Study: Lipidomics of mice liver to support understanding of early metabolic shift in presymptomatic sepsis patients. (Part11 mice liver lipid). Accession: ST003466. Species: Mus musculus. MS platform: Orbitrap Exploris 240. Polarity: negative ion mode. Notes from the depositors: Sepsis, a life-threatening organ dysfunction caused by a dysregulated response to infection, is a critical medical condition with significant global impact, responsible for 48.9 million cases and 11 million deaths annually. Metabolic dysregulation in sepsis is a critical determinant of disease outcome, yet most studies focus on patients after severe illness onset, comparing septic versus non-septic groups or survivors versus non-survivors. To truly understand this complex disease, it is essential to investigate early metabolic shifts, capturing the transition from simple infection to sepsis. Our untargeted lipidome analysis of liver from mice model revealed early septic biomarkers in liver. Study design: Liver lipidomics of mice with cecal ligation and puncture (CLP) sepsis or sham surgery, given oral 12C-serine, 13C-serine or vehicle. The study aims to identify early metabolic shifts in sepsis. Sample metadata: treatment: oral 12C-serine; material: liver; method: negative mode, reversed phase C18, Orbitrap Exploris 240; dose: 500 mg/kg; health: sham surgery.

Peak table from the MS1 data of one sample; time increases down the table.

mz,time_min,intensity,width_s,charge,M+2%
891.177,6.81,1.9e5,8,1,-
936.533,6.81,1.4e5,20,-,-
987.479,6.81,1.3e5,14,-,-
902.522,6.82,6.7e5,12,1,22
867.550,6.82,4.8e5,21,1,-
875.145,6.82,3.6e5,9,1,-
849.111,6.82,3.5e5,7,-,-
851.110,6.82,2.9e5,7,1,-
607.328,6.82,2.9e5,26,1,-
850.422,6.82,2.0e5,10,-,-
493.242,6.83,1.2e6,31,-,-
1048.505,6.83,8.8e5,14,1,-
371.066,6.83,4.4e5,10,-,-
964.540,6.83,3.8e5,12,1,38
1002.508,6.83,1.9e5,14,1,-
986.534,6.84,7.8e5,14,-,-
297.047,6.84,5.2e5,12,1,14
850.114,6.84,3.1e5,6,-,-
984.540,6.84,2.5e5,11,1,-
1038.481,6.84,1.8e5,10,1,37
1064.485,6.84,1.6e5,24,1,53
983.528,6.84,1.6e5,7,-,-
814.560,6.85,6.5e5,12,1,20
970.492,6.85,3.0e5,14,1,29
1116.493,6.85,2.8e5,15,1,33
976.505,6.85,1.6e5,14,-,-
1110.474,6.86,2.5e5,14,1,-
908.518,6.87,4.1e5,14,1,41
750.529,6.87,3.2e5,8,1,-
1038.079,6.87,2.1e5,6,1,75
1054.523,6.87,1.8e5,16,-,-
1055.045,6.87,1.4e5,8,1,99
968.103,6.87,1.4e5,7,-,-
1246.450,6.87,1.2e5,6,-,-
1007.148,6.88,9.6e5,7,1,89
1011.126,6.88,4.6e5,7,1,27
931.130,6.88,4.5e5,7,1,49
929.131,6.88,4.4e5,6,-,-
930.132,6.88,4.3e5,6,-,-
950.176,6.88,2.3e5,30,-,-
1147.093,6.88,2.0e5,7,1,-
1178.462,6.88,1.8e5,8,1,-
1145.093,6.88,1.7e5,7,1,-
956.151,6.90,2.6e5,6,1,68
204.974,6.91,2.3e5,20,-,-
797.164,6.91,1.5e5,16,-,-
1028.051,6.91,1.3e5,5,1,95
299.002,6.92,7.4e5,24,-,-
341.049,6.92,4.1e5,22,1,-
799.138,6.92,1.8e5,15,1,-
346.018,6.93,5.1e5,28,-,-
215.868,6.93,1.3e5,20,-,-
254.957,6.94,1.7e5,21,-,-
1083.156,6.95,2.0e5,14,1,61
782.637,6.96,5.5e5,8,1,14
1081.167,6.96,1.8e5,14,1,-
306.937,6.96,1.4e5,24,-,-
1005.151,6.96,1.3e5,12,1,-
893.565,6.97,1.6e5,10,1,-
866.547,6.98,4.3e5,11,-,-
928.538,6.98,3.1e5,9,-,-
788.522,6.98,2.6e5,8,1,-
271.007,6.98,2.2e5,16,-,-
709.481,6.98,2.1e5,20,1,-
857.514,6.98,1.7e5,9,1,-
1142.508,6.98,1.7e5,12,1,30
967.173,6.99,5.2e5,14,1,-
1012.550,6.99,4.1e5,10,1,-
1074.521,6.99,3.9e5,11,1,22
1142.511,6.99,1.7e5,10,1,29
990.555,6.99,1.4e5,11,1,36
923.130,6.99,1.4e5,7,1,71
1027.231,6.99,1.3e5,6,1,58
951.176,6.99,1.2e5,17,-,-
1006.533,7.00,8.1e5,10,1,19
877.124,7.00,7.4e5,16,1,72
228.960,7.00,2.6e5,24,-,-
996.505,7.00,1.5e5,11,-,-
1136.492,7.00,1.4e5,10,-,-
1080.530,7.00,1.3e5,24,1,-
252.997,7.02,2.7e5,20,-,-
918.481,7.02,2.4e5,9,1,16
960.536,7.02,1.5e5,10,1,42
929.541,7.02,1.4e5,11,1,-
924.499,7.02,1.4e5,9,-,-
986.472,7.02,1.3e5,26,-,-
856.510,7.03,3.3e5,9,-,-
804.197,7.03,2.8e5,13,-,-
750.507,7.05,3.8e5,8,1,-
947.177,7.06,5.2e5,24,1,68
205.840,7.06,1.3e5,18,-,-
871.183,7.06,1.3e5,11,1,-
219.845,7.07,3.3e5,18,-,-
712.492,7.07,2.7e5,7,1,-
221.842,7.07,2.1e5,19,-,-
242.943,7.08,3.6e5,20,-,-
310.931,7.08,1.5e5,20,-,-
207.837,7.08,1.4e5,11,-,-
873.158,7.09,1.7e5,19,1,-
288.936,7.13,2.2e5,20,1,-
